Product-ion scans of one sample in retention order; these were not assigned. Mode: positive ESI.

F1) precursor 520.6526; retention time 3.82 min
strong (>30%): 89.060 133.087 177.111
medium (5-30%): 155.100 102.068 243.152 124.080 87.045 146.094 175.095 265.144 219.126 221.126 190.122 199.126 223.156 80.057 168.116 353.216 103.044 283.173 147.097

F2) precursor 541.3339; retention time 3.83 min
strong (>30%): 177.112 133.087 89.061 144.079
medium (5-30%): 166.091 102.072 199.128 221.137 232.131 87.045 168.107 265.164 243.156 182.064 539.679 155.104 159.053 210.118 327.198 535.269 90.065 169.109

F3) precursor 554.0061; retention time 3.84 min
strong (>30%): 133.087 177.114 89.061
medium (5-30%): 188.108 102.070 166.090 199.125 168.112 232.133 265.166 144.075 175.096 251.077 210.115 254.140 134.090 221.127 124.082 309.171 122.062 449.232 146.098

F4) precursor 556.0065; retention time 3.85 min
strong (>30%): 133.087 89.061 177.113 80.056 188.105 166.092
medium (5-30%): 221.140 199.128 210.115 124.083 397.242 548.325 144.076 251.156 146.095 254.144 265.152 276.151 548.661 155.095 440.275 375.203

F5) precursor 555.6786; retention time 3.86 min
strong (>30%): 89.060 133.086 188.104 177.114 221.140 265.163 166.089 155.100
medium (5-30%): 144.077 243.151 199.125 124.082 287.173 151.063 199.097 215.125 336.882 242.163 210.117 283.179 134.093 146.097

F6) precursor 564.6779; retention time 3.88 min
strong (>30%): 133.087 177.113 89.061 199.127 124.081 221.137 155.101
medium (5-30%): 146.094 102.068 190.124 188.105 243.151 87.045 166.091 562.649 210.116 232.140 168.109 195.089 131.073 371.222 399.176

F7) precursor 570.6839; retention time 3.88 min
strong (>30%): 133.088 89.061 177.111
medium (5-30%): 221.139 102.069 80.056 166.090 103.041 124.082 164.103 144.077 146.092 87.044 564.993 210.114 254.138 134.089 199.123 155.100 346.182 525.283 232.080

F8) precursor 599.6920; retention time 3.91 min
strong (>30%): 89.060 133.085 221.137 177.114 232.132
medium (5-30%): 210.117 278.179 233.068 598.043 199.126 155.109 597.348 309.186 547.328 289.850 584.333 594.350 128.048 157.104 301.845 298.167 95.049

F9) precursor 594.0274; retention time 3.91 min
strong (>30%): 133.087 89.061 124.081 177.112 199.126 155.100 221.142
medium (5-30%): 166.090 144.079 232.131 243.150 175.102 80.056 190.119 230.145 188.104 265.165 102.076 199.090 591.655 125.085 317.162

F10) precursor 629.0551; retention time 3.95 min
strong (>30%): 89.060 133.089
medium (5-30%): 210.121 190.125 186.115 221.047 626.353 569.317 215.132 113.058 115.080 353.212 622.040 622.374 629.049 178.117 510.705 177.113 441.276 443.953 117.089 546.003

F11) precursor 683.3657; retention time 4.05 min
strong (>30%): 266.107 303.170 204.103 391.193
medium (5-30%): 194.117 320.207 220.103 683.366 329.187 89.059 265.166 470.260 293.187 303.136 345.191 477.980 392.191 319.198 219.159 221.104 80.946 211.120

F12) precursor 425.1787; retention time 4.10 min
strong (>30%): 425.181
medium (5-30%): 117.095 175.133 223.132 281.799 213.049 179.135 423.236 172.054 273.105 365.148 115.056 335.173 171.097 298.228 382.242 370.042 283.153 329.277
weak (<5%): 131.067 90.062 345.759

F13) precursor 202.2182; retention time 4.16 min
strong (>30%): 202.218
medium (5-30%): 147.047 177.978 155.982 156.972 178.996 134.968 141.056 182.953 184.203 167.145
weak (<5%): 83.930 176.960

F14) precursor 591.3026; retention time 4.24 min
strong (>30%): 466.234 299.143
medium (5-30%): 468.239 467.253 589.311 346.204 287.128 297.131 588.316 211.122 406.216 140.030 301.147 407.213 574.973 243.154 190.116 296.072 177.018 555.522 464.220 189.105

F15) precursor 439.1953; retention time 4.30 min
strong (>30%): 439.197
medium (5-30%): 145.107 320.161 233.068 238.160 360.187 319.152 388.849 108.088 117.070 394.061 131.069 327.039 389.137 208.937 395.141 319.175 137.050 418.096
weak (<5%): 431.050 341.241 417.165

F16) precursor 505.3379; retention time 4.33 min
strong (>30%): 505.331
medium (5-30%): 420.251 155.072 324.242 246.015 121.100 232.117 304.134 311.187 445.196 193.124 430.970 133.106 447.286 482.114 407.870 162.007 266.175 369.269 373.146 394.022 385.050

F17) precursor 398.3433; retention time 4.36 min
strong (>30%): 398.344
medium (5-30%): 133.970 396.324 377.004 98.103 269.144 228.913 181.106 323.038
weak (<5%): 239.001 115.962 347.218 275.064 380.285 244.930 151.984 355.147 309.944 311.961 326.789

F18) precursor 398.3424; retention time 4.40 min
strong (>30%): 398.345
medium (5-30%): 366.993 133.969 227.134 312.202 376.997 357.006 146.084 95.087 185.041 215.075 177.132 386.148 262.167 209.113 382.304 204.974
weak (<5%): 304.891 318.937 333.245 159.967 396.312

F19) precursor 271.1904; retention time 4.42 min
strong (>30%): 271.189
medium (5-30%): 118.056 189.118 142.956 211.129 253.210 192.982 102.058

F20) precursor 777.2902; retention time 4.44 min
strong (>30%): 777.290
medium (5-30%): 385.085 193.058 248.038 387.097 179.110 773.347 177.094 276.296 305.160 313.180 334.068 99.080 429.129 585.658 315.176 245.153 770.081 393.222 475.149 194.054 233.901

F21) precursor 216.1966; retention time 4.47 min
strong (>30%): 216.197 174.188
medium (5-30%): 198.189 175.191 174.948 181.063 156.165
weak (<5%): 116.018 196.056 202.090 189.900 181.162

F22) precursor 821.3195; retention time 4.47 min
strong (>30%): 821.317
medium (5-30%): 385.085 429.118 386.092 241.115 243.092 281.078 603.412 203.047 797.896 764.074 802.784 359.066 817.473 387.104 201.163 253.099 725.071 817.340 161.042 504.889 634.204

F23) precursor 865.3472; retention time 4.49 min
strong (>30%): 865.346 386.097
medium (5-30%): 862.412 861.400 680.414 385.112 265.110 210.125 199.147 742.789 259.143 432.983 817.007 457.017 209.116 429.106 453.280 89.062 146.988 852.805 474.864 561.770

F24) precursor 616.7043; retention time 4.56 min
strong (>30%): 540.009 245.934 413.977 393.970 247.933 287.949 212.916 290.925 475.994 246.926 558.020 243.940 331.949 227.929 269.936 351.956
medium (5-30%): 254.924 267.943 266.928 185.952 309.947 274.931

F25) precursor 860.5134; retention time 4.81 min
strong (>30%): 215.127
medium (5-30%): 860.518 554.856 344.247 495.263 133.089 778.191 265.079 293.973 132.099 243.140 131.085 410.205 505.319 517.312 528.582 545.690 625.318 844.524 581.296 840.366 728.976

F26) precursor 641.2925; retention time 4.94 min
strong (>30%): 343.126
medium (5-30%): 393.210 639.004 614.010 187.003 140.079 344.139 239.131 117.999 459.251 493.773 432.841 79.056 183.142 638.415 277.096 385.004 465.294 579.302 199.135 203.136 345.142

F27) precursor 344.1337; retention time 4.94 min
strong (>30%): 344.137 319.181 224.942 325.251 276.128
medium (5-30%): 134.062

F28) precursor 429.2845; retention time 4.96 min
strong (>30%): 429.283
medium (5-30%): 403.151 329.035 385.139 247.137 204.184 391.146 404.090 404.139 304.003 378.685 249.183 271.208 273.169 405.170 194.012 285.011 97.103 201.132 343.192 426.145 151.043

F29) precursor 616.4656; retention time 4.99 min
strong (>30%): 243.941 540.004 269.938 247.930 331.955 455.990 558.016 274.931 393.967 477.994 246.921 245.940 287.953 309.953 272.933 248.919 289.944 125.994 186.965 285.955 185.950 232.924

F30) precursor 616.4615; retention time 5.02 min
strong (>30%): 413.972 245.936 475.998 246.920 243.936 616.456 267.943 247.934 329.956 269.939 477.992 393.976 331.956 287.948 290.926 540.002 227.928 351.960 117.093 289.940 292.926 229.924

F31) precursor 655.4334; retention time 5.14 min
strong (>30%): 371.259 389.269 343.135 357.151 372.265 98.984
medium (5-30%): 325.253 655.427 653.268 653.315 464.712 197.135 324.154 548.995 277.102 624.033 171.083 390.273 147.077 335.240 131.074 653.388

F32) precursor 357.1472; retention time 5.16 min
strong (>30%): 357.148
medium (5-30%): 355.250 140.048 121.103 237.182 287.184 337.121 355.282 107.077 277.128

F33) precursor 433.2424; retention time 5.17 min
strong (>30%): 119.086 135.082 415.211
medium (5-30%): 129.055 281.140 416.217 120.089
weak (<5%): 111.046 136.084 282.148 423.168 429.174 121.095 133.063 369.146 406.167 107.087 387.155 428.173 91.040 91.050 416.167

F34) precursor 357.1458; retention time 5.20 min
strong (>30%): 357.147
medium (5-30%): 237.194 213.121 317.125 227.005 216.100 350.217 322.950 332.188 223.109 339.237

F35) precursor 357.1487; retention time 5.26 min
strong (>30%): 357.150
medium (5-30%): 333.192 341.241 185.034 95.084 148.123 131.091 165.070
weak (<5%): 187.037 332.195 142.984 337.222 221.158 331.193 355.228

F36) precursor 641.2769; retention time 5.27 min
strong (>30%): 641.276 639.298
medium (5-30%): 199.150 581.262 521.230 519.261 521.275 459.237 582.270 131.152 579.289 341.177
weak (<5%): 199.100 259.171 563.790 284.268 436.167 617.245 561.250 190.119 360.182 427.302

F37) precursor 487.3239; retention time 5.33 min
strong (>30%): 487.324
medium (5-30%): 444.150 353.233 419.177 442.185 426.142 231.183 247.170 462.192 175.147 119.091 179.145 215.171 421.128 445.159 187.148 172.994 446.143 366.242 342.845 349.005 130.078

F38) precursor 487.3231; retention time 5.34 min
strong (>30%): 487.322 426.138
medium (5-30%): 421.135 272.970 444.144 443.188 437.180 442.193 379.105 88.037 301.149 441.286 449.166 309.248 383.118 221.087 442.154 145.099 413.309 299.000 299.264 413.261

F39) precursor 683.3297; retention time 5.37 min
strong (>30%): 357.150 371.165 683.334
medium (5-30%): 372.160 680.460 623.322 355.197 510.224 335.160 203.094 318.216 251.082 591.364 588.718 201.828 407.898 501.251 681.321 356.752 133.085 585.128 91.058

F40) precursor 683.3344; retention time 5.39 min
strong (>30%): 357.145 371.164
medium (5-30%): 681.309 374.169 335.179 375.160 525.225 563.282 501.822 373.175 535.117 199.095 441.281 411.245 441.240 679.720 135.116 219.139 203.181 387.203 504.268 101.055

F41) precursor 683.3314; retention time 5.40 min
strong (>30%): 357.148 371.160
medium (5-30%): 683.329 372.162 177.111 376.177 375.169 677.017 650.356 681.482 161.133 169.103 361.146 553.823 161.095 187.149 446.245 503.272 263.092 643.159 680.340 121.063

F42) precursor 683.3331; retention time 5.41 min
strong (>30%): 357.146 371.164
medium (5-30%): 358.157 621.286 336.170 375.128 567.652 173.021 375.155 372.162 681.336 135.119 681.301 288.151 335.173 355.193 387.203 646.052 231.145 625.838 639.476 171.123

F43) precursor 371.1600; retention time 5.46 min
strong (>30%): 371.160
medium (5-30%): 346.204 353.246 283.176 177.163 347.205 368.069 337.996 187.153 196.149 282.250
weak (<5%): 341.073 249.183 209.950

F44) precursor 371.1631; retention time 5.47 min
strong (>30%): 371.164
medium (5-30%): 268.269 327.194 201.020 334.963 137.136 265.214 265.132 369.240 369.143 228.083 121.105 208.044 183.023 279.223 356.185

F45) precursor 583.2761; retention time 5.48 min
strong (>30%): 583.276 581.295
medium (5-30%): 523.247 522.285 524.260 201.170 558.013 131.087 121.103 580.293 162.054 341.200 133.085 401.238 550.039
weak (<5%): 403.208 525.269 105.075 464.237 118.074 146.060 154.945

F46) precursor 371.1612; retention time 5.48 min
strong (>30%): 371.162
medium (5-30%): 282.933 123.124 205.110 289.214 348.005 329.189 262.134 328.194 151.075 187.022 367.170 173.134 368.330 334.147 274.116 120.976 369.245

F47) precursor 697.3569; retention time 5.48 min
strong (>30%): 371.164
medium (5-30%): 372.168 357.150 694.918 337.155 676.410 358.159 691.403 289.237 373.160 683.355 371.217 690.897 175.149 389.227 406.222 243.110 311.199 458.202 574.176 497.201 626.357

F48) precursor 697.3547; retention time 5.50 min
strong (>30%): 371.162
medium (5-30%): 357.141 177.111 372.169 378.719 358.144 225.116 298.117 694.546 422.222 694.474 389.174 200.047 695.327 371.121 639.384 373.184 387.178 576.816 694.407 620.125 689.902

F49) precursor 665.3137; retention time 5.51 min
strong (>30%): 665.307 605.301
medium (5-30%): 357.150 663.387 607.321 547.046 95.083 605.354 607.268 350.189 195.123 283.176 83.049 222.141 609.285 608.335 258.230 407.243 133.085 321.157 95.049 145.100

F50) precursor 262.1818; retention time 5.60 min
strong (>30%): 262.182 229.147 244.170
medium (5-30%): 245.167 230.146 188.124 214.118 160.108
weak (<5%): 218.021 133.066 217.195 244.130

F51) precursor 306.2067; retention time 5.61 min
strong (>30%): 244.172 306.209 229.148
medium (5-30%): 171.009 189.114 245.157 85.104 173.079 113.055

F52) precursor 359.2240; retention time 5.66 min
strong (>30%): 357.263
medium (5-30%): 177.166 121.100 135.082 139.114 283.198 145.046 94.075 77.006 167.010 357.160
weak (<5%): 298.210 301.251 357.074

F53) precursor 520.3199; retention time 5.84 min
strong (>30%): 520.324 443.266 203.181 263.202 147.115 449.162 441.290
medium (5-30%): 463.267 383.246 405.222 517.837 119.082 177.112 323.221 133.103 465.240 454.168 204.182 262.227 107.087 444.272 450.162

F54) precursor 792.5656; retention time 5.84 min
strong (>30%): 792.568 790.589 133.088 117.097
medium (5-30%): 177.112 789.469 85.104 89.060 693.481 685.404 301.222 775.550 94.986 197.127 765.207 221.139 781.589 145.097 175.131 529.229 671.783 790.967

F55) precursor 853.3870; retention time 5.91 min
strong (>30%): 853.383
medium (5-30%): 439.239 379.196 815.322 95.087 794.379 493.259 89.065 795.401 613.307 793.375 849.495 315.065 385.170 673.491 793.288 793.528 795.360 239.176 317.293 383.135 397.341

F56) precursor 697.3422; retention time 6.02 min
strong (>30%): 697.345 695.361 577.298 637.321
medium (5-30%): 638.328 635.340 575.312 695.432 515.304 457.253 575.275 133.086 168.109 352.041 695.101 397.241 115.074 130.082 335.234 506.281 163.038 189.131

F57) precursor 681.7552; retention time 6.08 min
strong (>30%): 177.113 133.088 89.060 681.750 289.188 679.445 678.942 146.094 254.146 175.150 247.207
medium (5-30%): 672.772 680.108 155.100 385.176 407.202 678.734 452.239 565.323 327.160 678.778 419.229

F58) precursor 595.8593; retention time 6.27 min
strong (>30%): 595.862 592.882
medium (5-30%): 177.112 593.381 133.087 89.060 584.367 593.879 85.102 584.870 121.065 247.206 291.231 221.138 199.127
weak (<5%): 166.090 144.078 521.797 188.104 227.201 131.069 276.158

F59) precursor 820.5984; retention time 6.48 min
strong (>30%): 820.605
medium (5-30%): 133.087 89.061 177.114 583.317 803.575 763.383 99.118 463.284 804.581 213.224 221.141 257.248 87.044 644.344 577.367
weak (<5%): 764.388 818.437 85.103 335.259 441.305 759.559

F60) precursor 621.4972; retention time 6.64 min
strong (>30%): 321.241
medium (5-30%): 322.244 540.008
weak (<5%): 477.990 558.019 393.971 245.938 323.246 331.953 455.990 475.993 243.941 267.941 289.944 413.977 351.959 247.934 246.921 269.937 287.946 204.976

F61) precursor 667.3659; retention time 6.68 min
strong (>30%): 667.368 607.345 665.390
medium (5-30%): 547.329 664.478 608.349 487.307 485.322 229.197 427.276 607.292 133.082 664.374 605.363 155.100 657.363 608.392 428.299 620.176 663.476 665.549 89.061

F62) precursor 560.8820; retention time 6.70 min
strong (>30%): 560.881 80.053 177.112 133.088 552.369 89.060 403.244 259.239 115.076 286.700 333.186 133.067 439.310 152.942 194.130 491.288
medium (5-30%): 144.078 499.387 552.873 287.139 419.214 254.095

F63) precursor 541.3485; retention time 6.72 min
strong (>30%): 541.348
medium (5-30%): 89.061 538.872 133.086 539.368 177.113 199.125 530.366 102.070 377.212 243.151 210.118 254.142 497.285
weak (<5%): 188.107 530.845 221.140 450.275 283.270 345.244 168.108 427.280

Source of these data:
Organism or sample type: Homo sapiens
Mass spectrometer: maXis
Study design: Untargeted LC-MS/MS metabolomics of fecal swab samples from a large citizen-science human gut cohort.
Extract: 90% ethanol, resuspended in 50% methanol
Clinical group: healthy
Material: feces
Data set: AmericanGut3K dataset
